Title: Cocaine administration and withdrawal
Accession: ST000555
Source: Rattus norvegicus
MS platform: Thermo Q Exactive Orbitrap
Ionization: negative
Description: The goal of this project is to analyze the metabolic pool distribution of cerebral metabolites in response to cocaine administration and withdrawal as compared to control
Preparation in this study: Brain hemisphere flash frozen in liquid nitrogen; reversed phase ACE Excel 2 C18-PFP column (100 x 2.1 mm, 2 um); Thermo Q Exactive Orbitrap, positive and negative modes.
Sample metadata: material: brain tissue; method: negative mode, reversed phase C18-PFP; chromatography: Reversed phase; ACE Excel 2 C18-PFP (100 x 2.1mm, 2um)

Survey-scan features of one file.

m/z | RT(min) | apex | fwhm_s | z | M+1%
759.7 | 0.64 | 2.1e4 | 1 | - | -
977.1 | 0.64 | 2.1e4 | 4 | - | -
956.6 | 0.64 | 2.0e4 | 3 | 1 | 87
836.7 | 0.64 | 2.0e4 | 3 | 1 | 74
815.8 | 0.64 | 2.0e4 | 4 | - | -
600.9 | 0.64 | 2.0e4 | 4 | - | -
806.9 | 0.64 | 2.0e4 | 5 | - | -
597.9 | 0.64 | 2.0e4 | 4 | - | -
455.9 | 0.64 | 2.0e4 | 3 | - | -
672.9 | 0.64 | 2.0e4 | 3 | - | -
558.0 | 0.64 | 1.9e4 | 2 | - | -
833.1 | 0.64 | 1.9e4 | 3 | - | -
418.0 | 0.64 | 1.8e4 | 3 | - | -
934.9 | 0.64 | 1.8e4 | 2 | - | -
524.0 | 0.64 | 1.8e4 | 5 | - | -
965.0 | 0.64 | 1.8e4 | 2 | - | -
784.9 | 0.64 | 1.8e4 | 4 | - | -
516.9 | 0.64 | 1.7e4 | 5 | - | -
453.0 | 0.64 | 1.7e4 | 4 | - | -
829.0 | 0.64 | 1.6e4 | 2 | - | -
706.9 | 0.64 | 1.6e4 | 5 | - | -
951.0 | 0.64 | 1.6e4 | 5 | - | -
539.9 | 0.64 | 1.5e4 | 5 | - | -
804.8 | 0.64 | 1.5e4 | 3 | - | -
856.9 | 0.64 | 1.5e4 | 4 | - | -
868.1 | 0.64 | 1.5e4 | 4 | - | -
288.1 | 0.64 | 1.3e4 | 4 | - | -
870.3 | 0.64 | 1.2e4 | 5 | - | -
283.0 | 0.65 | 4.9e4 | 3 | - | -
331.2 | 0.65 | 4.9e4 | 3 | - | -
291.2 | 0.65 | 4.9e4 | 2 | - | -
252.0 | 0.65 | 4.8e4 | 3 | - | -
284.0 | 0.65 | 4.6e4 | 3 | - | -
858.9 | 0.65 | 3.4e4 | 2 | - | -
791.8 | 0.65 | 3.4e4 | 3 | - | -
780.7 | 0.65 | 3.2e4 | 5 | 1 | 42
420.0 | 0.65 | 3.2e4 | 3 | - | -
726.8 | 0.65 | 3.2e4 | 3 | - | -
747.9 | 0.65 | 3.1e4 | 4 | 1 | 66
663.0 | 0.65 | 3.1e4 | 2 | - | -
764.0 | 0.65 | 2.8e4 | 4 | - | -
877.0 | 0.65 | 2.8e4 | 4 | - | -
849.5 | 0.65 | 2.8e4 | 2 | 1 | 59
423.1 | 0.65 | 2.8e4 | 4 | - | -
569.6 | 0.65 | 2.7e4 | 4 | - | -
799.0 | 0.65 | 2.6e4 | 5 | - | -
756.3 | 0.65 | 2.5e4 | 3 | - | -
675.9 | 0.65 | 2.5e4 | 2 | - | -
386.1 | 0.65 | 2.5e4 | 3 | - | -
819.4 | 0.65 | 2.4e4 | 3 | 1 | 51
449.2 | 0.65 | 2.4e4 | 5 | - | -
621.6 | 0.65 | 2.3e4 | 2 | - | -
636.8 | 0.65 | 2.3e4 | 5 | - | -
203.0 | 0.65 | 2.3e4 | 4 | - | -
598.8 | 0.65 | 2.3e4 | 3 | - | -
559.0 | 0.65 | 2.2e4 | 5 | - | -
563.9 | 0.65 | 2.2e4 | 4 | - | -
512.9 | 0.65 | 2.2e4 | 2 | - | -
545.0 | 0.65 | 2.2e4 | 2 | - | -
966.9 | 0.65 | 2.1e4 | 4 | - | -
709.8 | 0.65 | 2.1e4 | 2 | - | -
445.8 | 0.65 | 2.1e4 | 3 | - | -
466.9 | 0.65 | 2.1e4 | 3 | - | -
703.8 | 0.65 | 2.0e4 | 4 | - | -
816.9 | 0.65 | 2.0e4 | 4 | - | -
153.1 | 0.65 | 2.0e4 | 5 | - | -
498.1 | 0.65 | 1.9e4 | 3 | - | -
517.8 | 0.65 | 1.9e4 | 4 | - | -
489.9 | 0.65 | 1.9e4 | 3 | - | -
830.9 | 0.65 | 1.9e4 | 3 | - | -
789.9 | 0.65 | 1.8e4 | 5 | 1 | 78
533.6 | 0.65 | 1.8e4 | 5 | - | -
560.2 | 0.65 | 1.7e4 | 2 | - | -
722.9 | 0.65 | 1.7e4 | 4 | - | -
865.1 | 0.65 | 1.7e4 | 5 | - | -
618.8 | 0.65 | 1.6e4 | 6 | - | -
851.0 | 0.65 | 1.6e4 | 3 | - | -
893.1 | 0.65 | 1.6e4 | 2 | - | -
507.1 | 0.65 | 1.6e4 | 3 | - | -
467.8 | 0.65 | 1.6e4 | 3 | - | -
578.7 | 0.65 | 1.6e4 | 4 | - | -
534.9 | 0.65 | 1.6e4 | 6 | - | -
762.8 | 0.65 | 1.5e4 | 4 | - | -
894.9 | 0.65 | 1.4e4 | 5 | - | -
589.0 | 0.65 | 1.4e4 | 3 | - | -
674.8 | 0.65 | 1.4e4 | 5 | - | -
820.7 | 0.65 | 1.4e4 | 6 | - | -
583.8 | 0.65 | 1.3e4 | 5 | - | -
589.9 | 0.65 | 1.2e4 | 3 | - | -
306.2 | 0.66 | 4.4e4 | 1 | - | -
270.0 | 0.66 | 4.4e4 | 3 | - | -
865.9 | 0.66 | 4.1e4 | 4 | - | -
432.0 | 0.66 | 3.8e4 | 4 | - | -
932.8 | 0.66 | 3.6e4 | 2 | - | -
442.1 | 0.66 | 3.6e4 | 2 | - | -
877.7 | 0.66 | 3.3e4 | 3 | - | -
939.8 | 0.66 | 3.0e4 | 4 | - | -
269.0 | 0.66 | 2.9e4 | 3 | - | -
435.2 | 0.66 | 2.8e4 | 3 | - | -
728.9 | 0.66 | 2.7e4 | 3 | - | -
